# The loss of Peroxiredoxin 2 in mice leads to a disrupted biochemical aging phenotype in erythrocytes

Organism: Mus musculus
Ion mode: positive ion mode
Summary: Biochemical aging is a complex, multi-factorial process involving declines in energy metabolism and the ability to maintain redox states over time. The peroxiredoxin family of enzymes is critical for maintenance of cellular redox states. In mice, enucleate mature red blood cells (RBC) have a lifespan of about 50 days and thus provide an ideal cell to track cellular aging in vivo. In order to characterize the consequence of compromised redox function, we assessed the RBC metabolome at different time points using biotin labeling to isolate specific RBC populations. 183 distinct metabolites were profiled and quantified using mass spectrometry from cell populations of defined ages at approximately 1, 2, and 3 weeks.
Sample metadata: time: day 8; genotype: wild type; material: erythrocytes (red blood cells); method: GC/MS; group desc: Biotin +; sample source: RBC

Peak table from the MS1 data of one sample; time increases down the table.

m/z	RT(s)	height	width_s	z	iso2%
205.2	925	1.9e5	3	-	-
97.1	925	1.0e5	1	-	-
223.2	925	7.1e4	2	-	-
161.0	925	6.5e4	2	-	-
87.0	925	6.3e4	1	-	-
266.8	925	1.3e5	3	-	-
356.7	926	6.6e4	3	-	-
248.8	926	8.1e4	4	-	-
190.5	926	1.6e5	3	-	-
280.3	926	1.1e5	2	-	-
203.2	927	8.2e4	3	-	-
134.2	927	7.6e4	4	-	-
279.2	927	6.3e4	1	-	-
265.3	927	9.6e4	2	-	-
71.2	927	6.4e4	3	-	-
249.2	927	1.3e5	4	-	-
95.3	927	1.2e5	2	-	-
133.3	927	1.1e5	2	-	-
146.3	928	1.2e5	3	-	-
96.6	928	1.1e5	1	-	-
205.6	928	1.2e5	3	-	-
430.1	928	1.2e5	6	-	-
269.2	928	8.1e4	2	-	-
415.1	928	1.1e5	2	1	-
77.1	928	6.5e4	2	-	-
97.0	929	8.1e4	2	-	-
357.2	929	7.5e4	2	-	-
131.0	929	7.2e4	1	-	-
210.2	930	1.0e5	2	-	-
295.2	930	9.3e4	2	-	-
190.1	930	7.3e4	3	-	-
72.3	930	2.7e5	1	-	-
71.4	930	7.0e4	3	-	-
144.6	930	6.8e4	2	-	-
121.1	930	6.3e4	3	-	-
96.0	930	2.3e5	10	-	-
96.7	931	1.1e5	2	-	-
279.8	931	1.1e5	7	-	-
253.2	931	9.8e4	1	-	-
204.6	931	9.4e4	3	-	-
399.1	931	6.6e4	5	-	-
119.1	931	9.9e4	2	-	-
401.1	931	9.2e4	4	-	-
149.0	931	9.0e4	1	-	-
284.1	931	7.1e4	1	-	-
266.2	932	8.1e4	2	-	-
179.1	932	7.0e4	3	-	-
115.1	932	6.2e4	2	-	-
328.0	932	8.4e4	2	-	-
429.1	932	1.9e5	4	-	-
326.1	932	9.9e4	8	-	-
269.2	932	6.2e4	2	-	-
250.9	932	6.2e4	1	-	-
176.7	933	7.9e4	1	-	-
204.6	933	1.2e5	3	-	-
134.1	933	7.6e4	5	-	-
222.1	933	6.8e4	1	-	-
194.1	934	8.5e4	6	-	-
95.2	934	6.5e4	1	-	-
280.2	934	1.1e5	4	-	-
279.4	934	6.1e4	4	-	-
72.3	935	2.6e5	4	-	-
146.1	935	1.1e5	2	-	-
55.1	935	6.9e4	4	-	-
415.2	935	1.1e5	5	-	-
251.1	936	9.1e4	1	-	-
416.2	936	6.3e4	4	-	-
203.1	936	6.1e4	4	-	-
205.1	936	2.1e5	3	-	-
204.0	936	8.6e4	4	-	-
239.1	936	7.4e4	1	-	-
220.2	936	6.5e4	2	-	-
249.1	936	8.8e4	1	-	-
280.6	937	2.2e5	3	-	-
340.0	937	8.8e4	4	-	-
401.1	937	7.5e4	3	-	-
357.3	937	6.1e4	2	-	-
204.8	937	1.4e5	2	-	-
340.3	937	1.0e5	2	-	-
279.1	937	9.2e4	2	-	-
95.3	937	7.6e4	2	-	-
415.3	938	8.6e4	1	-	-
117.1	938	8.2e4	1	-	-
118.9	938	8.8e4	6	-	-
105.0	938	6.7e4	1	-	-
148.1	938	1.5e5	3	-	-
280.1	938	8.1e4	2	-	-
87.0	938	7.0e4	2	-	-
179.2	938	9.0e4	1	-	-
177.0	939	1.1e5	3	-	-
295.1	939	6.8e4	1	-	-
204.4	939	6.6e4	1	-	-
131.0	939	6.2e4	7	-	-
324.8	939	1.6e5	1	-	-
279.5	939	7.4e4	2	-	-
55.2	939	6.4e4	1	-	-
357.2	939	6.2e4	2	-	-
161.0	939	6.1e4	1	-	-
222.1	940	6.9e4	2	-	-
267.3	940	1.7e5	2	-	-
